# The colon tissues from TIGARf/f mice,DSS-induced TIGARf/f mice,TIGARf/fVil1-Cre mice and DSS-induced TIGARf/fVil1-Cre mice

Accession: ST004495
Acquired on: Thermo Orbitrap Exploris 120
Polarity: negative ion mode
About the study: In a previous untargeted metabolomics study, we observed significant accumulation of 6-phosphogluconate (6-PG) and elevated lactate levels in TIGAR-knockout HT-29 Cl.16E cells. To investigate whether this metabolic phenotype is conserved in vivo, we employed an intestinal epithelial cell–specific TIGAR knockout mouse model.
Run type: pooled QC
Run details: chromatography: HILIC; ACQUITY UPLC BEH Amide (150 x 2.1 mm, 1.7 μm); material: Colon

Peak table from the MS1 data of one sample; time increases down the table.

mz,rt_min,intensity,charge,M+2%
597.9805,5.75,1.0e5,-,-
450.9836,5.75,9.1e4,-,-
532.9869,5.75,8.9e4,-,-
500.0034,5.75,8.8e4,-,-
613.9541,5.75,8.7e4,-,-
531.9511,5.75,7.6e4,-,-
548.9606,5.75,6.5e4,-,-
679.9833,5.75,5.9e4,-,-
825.9444,5.75,5.8e4,-,-
760.9513,5.75,5.7e4,-,-
466.9575,5.75,5.0e4,-,-
505.1340,5.75,4.0e4,-,-
397.2210,5.75,4.0e4,-,-
841.9185,5.75,3.2e4,-,-
761.9150,5.75,3.2e4,-,-
629.9278,5.75,3.1e4,-,-
517.9740,5.75,2.6e4,-,-
615.9522,5.75,2.4e4,-,-
533.9484,5.75,2.2e4,-,-
564.9350,5.75,2.1e4,-,-
956.0140,5.75,2.0e5,-,-
727.9673,5.75,1.8e5,1,-
846.9734,5.75,1.6e5,1,41
574.9629,5.75,1.6e5,-,-
852.9814,5.75,1.6e5,-,-
743.9412,5.75,1.6e5,-,-
705.9850,5.75,1.5e5,1,30
868.9554,5.75,1.4e5,1,46
971.9878,5.75,1.2e5,-,-
977.9960,5.75,1.2e5,1,46
993.9700,5.75,1.1e5,1,59
721.9585,5.75,1.0e5,-,-
890.9375,5.75,9.9e4,-,-
832.9969,5.75,9.5e4,-,-
491.1550,5.75,9.3e4,1,-
598.9423,5.75,8.8e4,-,-
678.9479,5.75,8.6e4,-,-
958.0120,5.75,8.4e4,-,-
460.1422,5.75,7.2e4,1,-
449.9480,5.75,7.1e4,-,-
487.1421,5.75,6.3e4,1,-
906.9112,5.75,6.2e4,-,-
854.9788,5.75,6.1e4,-,-
884.9298,5.75,6.0e4,-,-
759.9152,5.75,5.9e4,-,-
576.9590,5.75,5.9e4,-,-
419.9949,5.75,5.8e4,-,-
973.9862,5.75,5.7e4,-,-
612.9187,5.75,5.4e4,-,-
566.9929,5.75,5.1e4,-,-
723.9555,5.75,4.5e4,-,-
1009.9441,5.75,4.2e4,-,-
1017.9505,5.75,4.1e4,-,-
531.1796,5.75,4.0e4,-,-
876.9612,5.75,3.6e4,-,-
886.9254,5.75,3.4e4,-,-
694.9218,5.75,3.4e4,-,-
908.9082,5.75,3.3e4,-,-
862.9464,5.75,2.7e4,-,-
737.9334,5.75,2.6e4,-,-
1016.9539,5.75,2.1e4,-,-
684.0034,5.76,2.0e5,1,34
824.9915,5.76,1.2e5,1,47
950.0057,5.76,7.5e4,1,56
699.9769,5.76,5.6e4,-,-
670.0266,5.76,4.6e4,-,-
427.1260,5.76,2.7e4,-,-
813.0119,5.76,2.6e4,-,-
987.9609,5.76,2.0e4,-,-
411.9930,5.77,2.2e5,1,23
443.0807,5.77,1.2e5,1,-
429.9558,5.77,6.2e4,-,-
791.0311,5.77,3.5e4,-,-
430.9537,5.77,3.2e4,-,-
956.5806,5.77,2.8e4,-,-
431.9514,5.77,2.7e4,-,-
414.0750,5.77,2.3e4,-,-
1043.0727,5.78,2.2e5,1,-
668.0296,5.78,1.7e5,-,-
920.0554,5.78,9.5e4,1,-
475.1238,5.78,4.9e4,-,-
447.1286,5.78,4.1e4,-,-
1046.0704,5.78,2.4e4,1,-
815.0260,5.79,1.9e5,1,29
852.9811,5.79,1.6e5,1,-
940.0404,5.79,1.4e5,-,-
743.9414,5.79,1.2e5,-,-
690.0115,5.79,1.1e5,-,-
515.9773,5.79,1.0e5,-,-
837.0078,5.79,8.7e4,-,-
962.0221,5.79,6.7e4,-,-
832.0017,5.79,5.8e4,-,-
558.1795,5.79,3.3e4,1,-
964.0191,5.79,2.7e4,-,-
839.0056,5.79,2.6e4,-,-
692.0087,5.79,2.4e4,-,-
428.9926,5.79,2.1e4,-,-
429.1180,5.79,2.1e4,-,-
396.2175,5.80,1.5e5,-,-
435.0095,5.80,1.1e5,-,-
